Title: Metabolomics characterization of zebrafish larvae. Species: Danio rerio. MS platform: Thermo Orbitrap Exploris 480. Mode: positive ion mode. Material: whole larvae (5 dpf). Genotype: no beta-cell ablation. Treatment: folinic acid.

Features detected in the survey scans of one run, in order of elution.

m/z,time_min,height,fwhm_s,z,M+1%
388.861,9.16,1.2e5,5,-,-
85.040,9.16,1.2e5,12,-,-
329.966,9.16,1.1e5,11,-,-
278.866,9.16,1.1e5,15,-,-
307.869,9.16,9.5e4,10,-,-
204.084,9.16,9.2e4,5,-,-
178.109,9.17,1.5e5,12,-,-
123.920,9.18,7.7e5,7,-,-
140.936,9.18,4.3e5,11,-,-
79.990,9.18,3.5e5,4,-,-
221.897,9.18,1.2e5,13,-,-
112.896,9.20,8.1e4,10,-,-
197.103,9.21,5.1e5,5,-,-
179.093,9.21,5.1e5,5,-,-
196.119,9.21,3.7e5,5,-,-
170.096,9.21,1.7e5,4,-,-
163.098,9.21,1.3e5,16,-,-
174.128,9.21,1.3e5,48,-,-
202.108,9.21,1.1e5,5,-,-
159.113,9.21,8.2e4,16,-,-
109.917,9.22,7.7e5,9,-,-
374.827,9.22,5.4e5,5,-,-
322.874,9.22,4.3e5,5,-,-
486.838,9.22,3.7e5,5,-,-
306.861,9.22,3.6e5,13,-,-
568.784,9.22,3.4e5,6,-,-
472.804,9.22,3.1e5,5,-,-
766.737,9.22,3.0e5,5,-,-
206.886,9.22,2.7e5,13,-,-
136.949,9.22,2.1e5,9,-,-
420.852,9.22,1.9e5,8,-,-
750.721,9.22,1.8e5,5,-,-
697.779,9.22,1.8e5,5,-,-
432.853,9.22,1.7e5,5,-,-
863.717,9.22,1.2e5,3,-,-
96.925,9.22,1.2e5,14,-,-
765.740,9.22,1.0e5,6,-,-
474.900,9.22,1.0e5,10,-,-
280.950,9.22,9.5e4,10,-,-
111.915,9.22,9.3e4,14,-,-
739.760,9.22,9.2e4,6,-,-
788.749,9.22,9.0e4,2,-,-
604.760,9.22,9.0e4,8,-,-
534.845,9.22,8.2e4,3,-,-
294.880,9.22,8.1e4,7,-,-
554.768,9.22,8.0e4,6,-,-
736.779,9.22,7.7e4,5,-,-
81.045,9.23,4.1e5,20,-,-
140.082,9.23,2.2e5,3,-,-
584.815,9.23,2.1e5,5,-,-
72.068,9.23,1.9e5,9,-,-
586.813,9.23,1.1e5,5,-,-
180.966,9.26,7.4e5,14,1,7
276.868,9.26,3.9e5,6,-,-
121.923,9.26,2.8e5,3,-,-
358.814,9.26,2.6e5,5,-,-
214.850,9.26,2.4e5,10,-,-
596.836,9.26,2.0e5,5,-,-
376.930,9.26,1.9e5,14,-,-
120.966,9.26,1.6e5,3,-,-
654.744,9.26,1.3e5,7,-,-
848.700,9.26,1.2e5,7,1,36
291.887,9.26,1.1e5,8,-,-
894.725,9.26,9.8e4,6,-,-
716.747,9.26,9.6e4,5,-,-
532.825,9.26,9.1e4,9,-,-
866.710,9.26,8.6e4,6,-,-
94.045,9.26,8.0e4,10,-,-
85.076,9.27,4.6e5,14,-,-
75.055,9.27,8.8e4,15,-,-
111.079,9.29,8.5e4,8,-,-
136.937,9.31,2.3e5,5,-,-
330.819,9.31,1.1e5,5,-,-
530.827,9.32,1.1e5,5,-,-
174.896,9.33,5.9e5,8,-,-
96.928,9.33,4.1e5,8,-,-
212.197,9.33,3.9e5,14,-,-
250.153,9.33,3.6e5,7,-,-
278.952,9.33,2.8e5,6,-,-
294.929,9.33,1.6e5,6,-,-
194.033,9.33,1.3e5,6,-,-
176.894,9.33,9.5e4,8,-,-
309.974,9.33,9.2e4,9,-,-
140.082,9.35,1.3e5,6,-,-
120.966,9.37,6.2e5,3,-,-
400.882,9.37,2.2e5,7,-,-
356.855,9.37,1.6e5,5,-,-
454.833,9.37,8.1e4,6,-,-
302.905,9.38,7.0e5,6,1,6
274.910,9.38,3.4e5,5,-,-
594.878,9.38,8.9e4,4,-,-
276.908,9.38,7.9e4,4,-,-
144.927,9.39,6.2e5,3,-,-
204.928,9.39,5.5e5,4,1,4
384.908,9.39,2.8e5,4,-,-
496.901,9.39,2.7e5,4,-,-
340.881,9.39,2.5e5,4,-,-
162.899,9.39,2.3e5,4,-,-
196.878,9.39,2.2e5,4,-,-
482.885,9.39,1.4e5,4,-,-
578.904,9.39,1.2e5,4,-,-
438.859,9.39,1.0e5,4,-,-
262.969,9.39,8.8e4,4,-,-
498.899,9.39,8.7e4,4,-,-
286.931,9.40,7.2e5,6,1,5
324.908,9.40,3.9e5,6,-,-
480.927,9.40,3.7e5,6,-,-
258.936,9.40,3.6e5,6,-,-
78.956,9.40,3.0e5,5,-,-
562.930,9.40,2.2e5,8,-,-
466.911,9.40,1.6e5,6,-,-
164.992,9.40,1.5e5,9,-,-
158.922,9.40,1.4e5,6,-,-
422.885,9.40,1.1e5,4,-,-
103.951,9.40,9.6e4,10,-,-
482.924,9.40,8.6e4,5,-,-
548.914,9.40,8.5e4,5,-,-
246.996,9.44,9.8e4,17,-,-
390.937,9.45,7.4e5,5,1,6
554.943,9.45,5.9e5,5,-,-
204.967,9.45,5.6e5,9,1,8
694.988,9.45,5.0e5,6,-,-
367.979,9.45,4.9e5,6,-,-
449.982,9.45,4.8e5,5,-,-
472.940,9.45,4.8e5,5,-,-
598.969,9.45,4.5e5,5,1,12
628.959,9.45,4.1e5,5,1,15
450.937,9.45,4.0e5,5,-,-
368.973,9.45,3.8e5,6,-,-
368.934,9.45,3.8e5,8,-,-
680.972,9.45,3.3e5,5,-,-
636.946,9.45,3.3e5,5,-,-
180.904,9.45,3.1e5,11,-,-
532.940,9.45,3.0e5,6,1,10
450.977,9.45,2.6e5,5,-,-
710.962,9.45,2.4e5,5,-,-
570.917,9.45,2.3e5,3,-,-
540.927,9.45,2.3e5,5,-,-
272.955,9.45,2.2e5,8,-,-
614.943,9.45,2.2e5,4,-,-
344.984,9.45,2.1e5,9,-,-
762.976,9.45,2.0e5,6,-,-
726.937,9.45,2.0e5,3,-,-
406.911,9.45,1.9e5,6,-,-
269.013,9.45,1.8e5,7,-,-
332.952,9.45,1.8e5,10,-,-
294.918,9.45,1.7e5,10,-,-
268.915,9.45,1.7e5,9,-,-
262.907,9.45,1.6e5,6,-,-
488.914,9.45,1.6e5,6,-,-
644.933,9.45,1.6e5,7,-,-
271.960,9.45,1.5e5,10,-,-
613.989,9.45,1.5e5,6,-,-
266.923,9.45,1.5e5,10,-,-
652.920,9.45,1.4e5,3,-,-
696.946,9.45,1.4e5,5,-,-
458.924,9.45,1.3e5,5,-,-
844.979,9.45,1.3e5,5,-,-
792.964,9.45,1.2e5,5,-,-
420.947,9.45,1.1e5,8,-,-
376.921,9.45,1.1e5,9,-,-
354.957,9.45,1.1e5,5,-,-
584.952,9.45,1.0e5,6,-,-
734.923,9.45,1.0e5,4,-,-
704.933,9.45,9.9e4,5,-,-
778.949,9.45,9.9e4,5,-,-
146.926,9.45,9.7e4,11,-,-
414.955,9.45,9.4e4,9,-,-
287.974,9.45,9.2e4,6,-,-
622.929,9.45,9.2e4,6,-,-
328.998,9.45,8.8e4,5,-,-
868.940,9.45,8.5e4,5,-,-
748.957,9.45,8.5e4,5,-,-
583.964,9.45,8.5e4,6,-,-
556.901,9.45,8.5e4,4,-,-
712.922,9.45,8.0e4,4,-,-
808.940,9.45,7.9e4,9,-,-
122.964,9.46,1.2e5,12,-,-
188.954,9.47,5.0e5,9,-,-
582.995,9.48,8.0e5,5,1,14
456.966,9.48,7.3e5,5,-,-
164.930,9.48,5.6e5,9,-,-
240.967,9.48,4.8e5,7,-,-
761.017,9.48,4.5e5,5,1,18
664.999,9.48,4.3e5,5,1,19
620.972,9.48,4.1e5,5,-,-
313.025,9.48,2.9e5,9,-,-
747.002,9.48,2.9e5,5,1,16
250.949,9.48,2.8e5,7,-,-
776.991,9.48,2.7e5,5,-,-
524.953,9.48,2.4e5,9,-,-
212.972,9.48,2.3e5,7,-,-
843.020,9.48,2.1e5,5,1,24
256.941,9.48,2.1e5,7,-,-
404.973,9.48,1.9e5,7,-,-
486.977,9.48,1.9e5,7,-,-
606.957,9.48,1.9e5,7,1,15
200.041,9.48,1.7e5,9,-,-
328.936,9.48,1.7e5,10,-,-
322.970,9.48,1.5e5,8,-,-
